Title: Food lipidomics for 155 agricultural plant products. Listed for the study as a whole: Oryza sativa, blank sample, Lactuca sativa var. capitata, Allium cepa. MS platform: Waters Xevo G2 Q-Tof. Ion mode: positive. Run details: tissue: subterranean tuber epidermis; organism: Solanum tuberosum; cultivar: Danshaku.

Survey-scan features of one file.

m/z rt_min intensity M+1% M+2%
251.188 8.85 2.7e2 - -
792.738 8.86 5.1e2 - -
892.824 8.86 6.9e2 - -
139.123 8.86 4.4e2 - -
891.806 8.86 3.2e2 - -
1280.350 8.86 3.2e2 - -
279.160 8.86 2.9e2 - -
546.505 8.87 3.6e2 - -
791.754 8.87 8.4e2 - -
149.929 8.87 8.2e2 - -
1216.363 8.87 4.4e2 - -
396.369 8.87 3.4e2 - -
902.851 8.87 3.3e2 - -
1218.388 8.87 3.2e2 57 -
199.177 8.87 3.0e2 - -
690.619 8.88 6.9e2 - -
409.387 8.88 6.3e2 - -
369.348 8.88 4.3e2 - -
865.798 8.88 4.2e2 - -
301.214 8.88 3.4e2 - -
241.204 8.88 3.4e2 - -
183.152 8.89 3.9e2 - -
545.520 8.89 3.6e2 - -
692.636 8.89 3.4e2 - -
690.515 8.89 3.4e2 - -
833.788 8.89 2.4e2 - -
149.020 8.89 4.3e2 - -
167.037 8.89 3.9e2 - -
927.840 8.89 6.3e2 - -
914.819 8.89 6.2e2 - -
888.795 8.89 5.3e2 - -
879.792 8.89 4.4e2 - -
690.499 8.89 3.6e2 - -
139.126 8.89 3.1e2 - -
183.144 8.89 2.7e2 - -
691.627 8.89 2.6e2 - -
839.761 8.90 5.1e2 - -
691.610 8.90 3.4e2 - -
917.826 8.90 1.0e3 - -
714.501 8.90 4.4e2 - -
545.500 8.91 5.2e2 - -
151.124 8.91 5.2e2 - -
704.633 8.91 3.0e2 - -
171.148 8.91 4.4e2 - -
955.845 8.91 4.4e2 - -
879.812 8.91 3.4e2 - -
864.785 8.91 3.1e2 - -
167.034 8.92 6.6e2 - -
758.573 8.92 3.6e2 - -
890.823 8.92 3.2e2 - -
945.867 8.92 2.5e2 - -
139.122 8.92 4.9e2 - -
851.778 8.92 3.6e2 - -
825.769 8.92 3.8e2 - -
427.373 8.93 8.6e2 - -
149.026 8.93 6.3e2 - -
690.499 8.93 4.7e2 - -
917.854 8.93 4.2e2 - -
944.856 8.93 3.8e2 - -
852.806 8.93 3.7e2 - -
301.210 8.93 3.6e2 - -
397.375 8.93 2.6e2 - -
992.875 8.93 2.5e2 - -
158.156 8.93 2.5e2 - -
1108.914 8.94 3.6e2 - -
190.959 8.94 7.8e2 - -
881.741 8.94 3.5e2 - -
919.839 8.95 9.1e2 - -
891.818 8.95 3.5e2 - -
142.125 8.95 2.5e2 - -
171.152 8.95 5.0e2 - -
165.142 8.95 3.0e2 - -
147.935 8.96 8.8e2 - -
810.792 8.96 5.9e2 - -
811.773 8.96 5.6e2 - -
183.149 8.96 4.0e2 - -
1033.828 8.96 2.7e2 - -
427.380 8.96 6.4e2 - -
944.843 8.96 5.2e2 - -
943.848 8.96 4.0e2 - -
167.036 8.96 3.5e2 - -
993.886 8.96 3.2e2 - -
692.647 8.96 4.0e2 - -
947.845 8.96 2.6e2 - -
171.143 8.97 6.6e2 - -
879.832 8.97 3.6e2 71 -
301.225 8.97 2.5e2 - -
712.490 8.97 3.9e2 - -
199.165 8.97 2.5e2 - -
904.855 8.98 2.5e2 - -
905.811 8.98 3.4e2 - -
838.772 8.99 8.2e2 - -
128.106 8.99 4.0e2 - -
943.797 8.99 3.6e2 - -
695.466 8.99 3.2e2 - -
279.091 8.99 2.6e2 - -
545.504 8.99 3.1e2 - -
952.829 8.99 9.5e2 69 -
864.804 8.99 5.8e2 - -
917.812 8.99 4.3e2 - -
